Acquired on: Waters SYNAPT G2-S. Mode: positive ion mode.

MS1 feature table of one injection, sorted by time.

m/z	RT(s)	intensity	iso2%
495.042	1354	4.4e2	-
1172.282	1354	6.2e2	-
503.028	1355	5.8e2	-
1099.269	1355	5.2e2	-
837.197	1355	3.8e2	-
799.201	1355	6.3e2	-
362.353	1355	3.8e2	-
801.208	1355	7.8e2	-
1059.248	1355	4.1e2	-
340.034	1357	4.5e2	-
147.043	1357	4.5e2	-
337.083	1358	7.7e2	-
1099.267	1360	4.5e2	-
1169.269	1360	4.2e2	-
252.028	1361	6.7e2	-
1132.266	1361	6.1e2	-
837.198	1361	3.8e2	-
1171.281	1361	8.2e2	-
281.041	1361	5.1e2	-
263.097	1361	6.9e2	-
763.180	1361	5.6e2	-
215.250	1363	4.1e2	-
614.147	1364	6.7e2	-
1024.238	1364	3.8e2	-
515.522	1364	6.5e2	-
984.218	1364	5.0e2	-
355.057	1365	6.8e2	-
1096.277	1365	8.2e2	-
1169.283	1365	7.7e2	-
258.270	1365	5.8e2	-
253.025	1365	5.2e2	-
442.042	1365	4.7e2	-
951.238	1368	7.2e2	-
1097.256	1368	6.9e2	-
949.249	1369	7.9e2	-
347.169	1370	3.8e2	-
1128.270	1370	8.7e2	-
876.225	1370	8.6e2	-
464.967	1370	4.3e2	-
539.139	1370	6.1e2	-
517.966	1371	4.5e2	-
1025.254	1371	6.4e2	-
710.171	1371	4.5e2	-
463.086	1371	6.3e2	-
1099.270	1371	6.1e2	-
391.038	1371	4.4e2	-
1098.281	1371	4.0e2	-
751.197	1375	5.1e2	-
836.188	1375	5.0e2	-
1171.296	1375	4.4e2	-
1172.282	1376	7.6e2	-
517.969	1376	4.5e2	-
1169.274	1376	3.9e2	-
1058.243	1376	7.0e2	-
876.215	1376	4.8e2	-
1129.251	1376	8.5e2	-
910.224	1376	4.5e2	-
393.035	1376	4.5e2	-
689.165	1376	4.1e2	-
762.189	1378	7.3e2	-
163.039	1378	4.8e2	-
237.049	1380	5.2e2	-
539.141	1380	4.5e2	-
178.055	1380	4.3e2	-
415.020	1380	4.3e2	-
265.042	1380	4.7e2	-
521.960	1381	4.6e2	-
503.029	1381	4.4e2	-
466.963	1381	4.6e2	-
1099.278	1381	4.3e2	-
391.038	1381	4.1e2	-
751.196	1381	4.5e2	-
911.214	1381	4.2e2	-
802.207	1381	5.4e2	-
93.000	1381	5.4e2	-
503.086	1381	5.3e2	-
517.967	1381	4.6e2	-
984.223	1382	6.7e2	-
362.356	1382	4.6e2	-
763.183	1384	4.7e2	-
1171.303	1385	4.9e2	-
688.158	1385	4.8e2	-
1059.239	1385	5.0e2	-
1173.279	1385	4.5e2	-
265.040	1385	4.1e2	-
503.033	1386	4.1e2	-
631.084	1386	4.0e2	-
324.185	1386	3.7e2	-
910.222	1386	4.5e2	-
1097.254	1386	4.0e2	-
237.050	1386	7.8e2	-
836.201	1389	7.1e2	-
447.115	1389	5.1e2	-
1097.281	1390	6.6e2	-
1128.275	1391	6.4e2	-
762.191	1391	7.2e2	-
911.211	1391	3.8e2	-
551.608	1391	5.1e2	-
1169.284	1391	7.8e2	-
1172.284	1391	6.6e2	-
1058.254	1391	4.1e2	-
329.001	1391	4.1e2	-
614.144	1392	5.0e2	-
1024.273	1392	4.5e2	-
253.027	1392	7.5e2	-
115.019	1394	8.0e2	-
337.084	1395	8.6e2	-
1024.241	1395	5.2e2	-
614.153	1395	7.7e2	-
1169.291	1395	6.7e2	-
689.167	1396	4.2e2	-
495.041	1396	3.8e2	-
877.220	1396	5.4e2	-
550.604	1396	7.7e2	-
837.198	1396	4.6e2	-
253.023	1396	4.4e2	-
324.956	1396	3.8e2	-
984.237	1398	7.2e2	-
1128.267	1399	8.4e2	-
1057.257	1399	7.3e2	-
463.087	1399	5.1e2	-
519.120	1399	4.4e2	-
876.212	1399	4.1e2	-
152.115	1399	5.1e2	-
951.235	1400	6.1e2	-
308.983	1400	4.3e2	-
252.030	1401	4.3e2	-
688.176	1401	6.0e2	-
1132.267	1401	4.6e2	-
762.175	1402	7.2e2	-
237.053	1402	6.0e2	-
81.070	1402	4.9e2	-
448.032	1402	6.4e2	-
230.241	1402	5.1e2	-
459.461	1403	7.5e2	-
1025.246	1406	5.6e2	-
1058.250	1406	5.0e2	-
910.213	1406	8.1e2	-
909.227	1408	4.8e2	-
836.192	1409	7.3e2	-
364.172	1409	4.4e2	-
268.290	1409	4.0e2	-
161.041	1409	8.4e2	-
237.057	1409	5.1e2	-
337.081	1409	5.7e2	-
802.207	1409	5.0e2	-
182.186	1409	4.1e2	-
910.211	1410	8.1e2	-
1025.249	1410	5.5e2	-
253.024	1411	8.6e2	-
252.027	1411	6.1e2	-
951.244	1411	5.8e2	-
909.202	1411	5.0e2	-
212.089	1411	4.8e2	-
763.187	1412	3.9e2	-
836.199	1412	8.5e2	-
1172.285	1412	7.4e2	-
1169.268	1412	4.2e2	-
178.057	1412	3.9e2	-
1132.260	1412	7.3e2	-
1057.256	1412	6.8e2	-
297.136	1412	3.8e2	-
521.959	1413	5.1e2	-
519.962	1413	5.9e2	-
688.161	1413	5.8e2	-
253.027	1413	4.8e2	-
761.191	1414	7.8e2	-
1170.297	1414	4.2e2	-
763.180	1416	4.8e2	-
800.218	1416	4.5e2	-
355.055	1416	4.2e2	-
1133.258	1416	4.0e2	-
982.215	1416	6.0e2	-
215.250	1416	3.9e2	-
297.140	1416	3.8e2	-
538.143	1420	7.9e2	-
874.210	1420	5.7e2	-
689.165	1421	4.4e2	-
324.184	1421	4.0e2	-
877.228	1421	3.8e2	-
444.038	1421	6.7e2	-
1058.242	1421	6.6e2	-
763.186	1421	6.0e2	-
1169.286	1422	8.5e2	-
252.029	1422	6.2e2	-
539.140	1422	6.1e2	-
242.279	1422	4.7e2	-
308.984	1422	4.1e2	-
519.965	1423	5.2e2	-
176.069	1423	4.1e2	-
253.028	1423	4.0e2	-
415.019	1423	3.9e2	-
1098.275	1423	6.2e2	-
877.215	1423	3.8e2	-
1128.251	1423	7.9e2	-
446.036	1423	7.7e2	-
355.056	1423	5.7e2	-
985.226	1423	5.0e2	-
308.981	1423	4.4e2	-
1023.244	1423	8.3e2	-
